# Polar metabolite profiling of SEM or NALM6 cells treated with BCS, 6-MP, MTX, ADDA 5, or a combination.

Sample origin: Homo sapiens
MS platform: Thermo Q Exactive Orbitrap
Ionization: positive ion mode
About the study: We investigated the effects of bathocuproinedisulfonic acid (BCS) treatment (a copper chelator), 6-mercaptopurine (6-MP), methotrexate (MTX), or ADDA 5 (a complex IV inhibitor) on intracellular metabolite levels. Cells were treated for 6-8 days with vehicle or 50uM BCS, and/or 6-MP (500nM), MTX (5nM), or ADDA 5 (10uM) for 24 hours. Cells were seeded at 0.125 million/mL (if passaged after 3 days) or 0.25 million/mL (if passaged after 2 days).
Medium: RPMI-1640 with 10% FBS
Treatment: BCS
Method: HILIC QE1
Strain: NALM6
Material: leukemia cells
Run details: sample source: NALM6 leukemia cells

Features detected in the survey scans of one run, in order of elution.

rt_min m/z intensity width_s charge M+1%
11.49 485.219 6.1e4 11 - -
11.51 709.933 3.3e5 7 - -
11.51 176.103 1.7e5 67 - -
11.51 436.222 1.1e5 42 - -
11.51 73.076 9.2e4 50 - -
11.51 439.223 7.7e4 175 - -
11.51 205.060 7.1e4 122 - -
11.51 182.009 4.9e4 15 - -
11.51 374.362 4.1e4 11 - -
11.54 518.256 4.9e5 286 1 31
11.54 613.125 4.3e5 23 - -
11.54 721.506 2.8e5 71 - -
11.54 710.220 2.5e5 10 - -
11.54 444.379 2.4e5 189 1 29
11.54 461.358 2.0e5 247 1 31
11.54 828.254 2.0e5 15 - -
11.54 386.162 1.9e5 250 - -
11.54 547.971 1.7e5 13 - -
11.54 709.791 1.5e5 23 - -
11.54 428.384 1.2e5 186 - -
11.54 621.442 1.0e5 21 - -
11.54 635.106 9.9e4 18 - -
11.54 617.821 9.3e4 11 - -
11.54 309.226 9.0e4 23 - -
11.54 115.039 8.7e4 44 - -
11.54 617.947 8.6e4 24 - -
11.54 168.069 8.5e4 15 - -
11.54 525.280 8.4e4 119 - -
11.54 618.197 8.3e4 13 - -
11.54 261.993 7.8e4 11 - -
11.54 286.248 7.4e4 132 - -
11.54 537.190 6.5e4 57 - -
11.54 522.251 6.5e4 45 - -
11.54 827.752 6.0e4 18 - -
11.54 212.055 5.9e4 49 - -
11.54 245.040 5.4e4 13 - -
11.54 204.086 5.3e4 18 - -
11.54 112.095 5.1e4 32 - -
11.54 260.185 4.9e4 10 - -
11.54 84.064 4.5e4 33 - -
11.54 352.168 4.4e4 11 - -
11.54 271.094 4.0e4 21 - -
11.57 484.975 3.4e5 15 - -
11.57 320.061 2.4e5 16 - -
11.57 485.090 1.1e5 10 - -
11.57 412.389 9.6e4 205 - -
11.57 506.943 8.1e4 20 - -
11.57 386.080 7.3e4 15 - -
11.57 170.092 6.9e4 88 - -
11.57 124.071 5.6e4 13 - -
11.57 123.100 4.8e4 31 - -
11.57 97.076 4.8e4 16 - -
11.57 175.071 4.1e4 8 - -
11.60 444.031 4.6e5 23 - -
11.60 124.050 2.0e5 20 - -
11.60 502.001 1.7e5 23 - -
11.60 284.060 1.4e5 28 - -
11.60 206.083 1.4e5 54 - -
11.60 710.363 1.1e5 26 - -
11.60 127.086 5.8e4 50 - -
11.60 145.060 5.5e4 21 - -
11.60 263.123 4.9e4 10 - -
11.60 142.086 4.5e4 23 - -
11.60 356.082 4.1e4 10 - -
11.62 710.077 2.8e5 10 - -
11.62 602.019 1.3e5 20 - -
11.62 410.373 1.2e5 160 - -
11.62 124.098 9.7e4 32 - -
11.62 158.165 6.1e4 11 - -
11.62 151.096 5.5e4 8 - -
11.62 170.044 5.1e4 63 - -
11.65 310.008 1.8e5 15 - -
11.68 176.994 2.0e5 13 - -
11.68 292.981 1.5e5 15 - -
11.68 709.647 1.4e5 11 - -
11.68 314.963 1.1e5 11 - -
11.68 621.317 9.8e4 23 - -
11.68 113.034 4.7e4 18 - -
11.70 363.066 2.9e5 16 - -
11.70 416.985 6.7e4 29 - -
11.70 238.089 5.9e4 88 - -
11.70 197.122 3.9e4 16 - -
11.73 199.107 1.2e5 94 - -
11.73 200.164 4.3e4 28 - -
11.76 362.082 1.9e5 13 - -
11.76 828.421 1.3e5 26 - -
11.76 139.074 6.2e4 63 - -
11.76 124.111 5.7e4 21 - -
11.76 208.060 5.5e4 121 - -
11.76 226.158 5.1e4 16 - -
11.79 378.066 9.9e4 15 - -
11.79 152.056 8.0e4 55 - -
11.79 158.117 5.3e4 26 - -
11.79 218.065 4.7e4 15 - -
11.79 159.076 4.0e4 8 - -
11.81 341.003 3.4e5 13 - -
11.81 362.984 3.0e5 16 - -
11.81 606.083 2.6e5 11 1 22
11.81 208.045 1.9e5 21 - -
11.81 384.966 1.6e5 18 - -
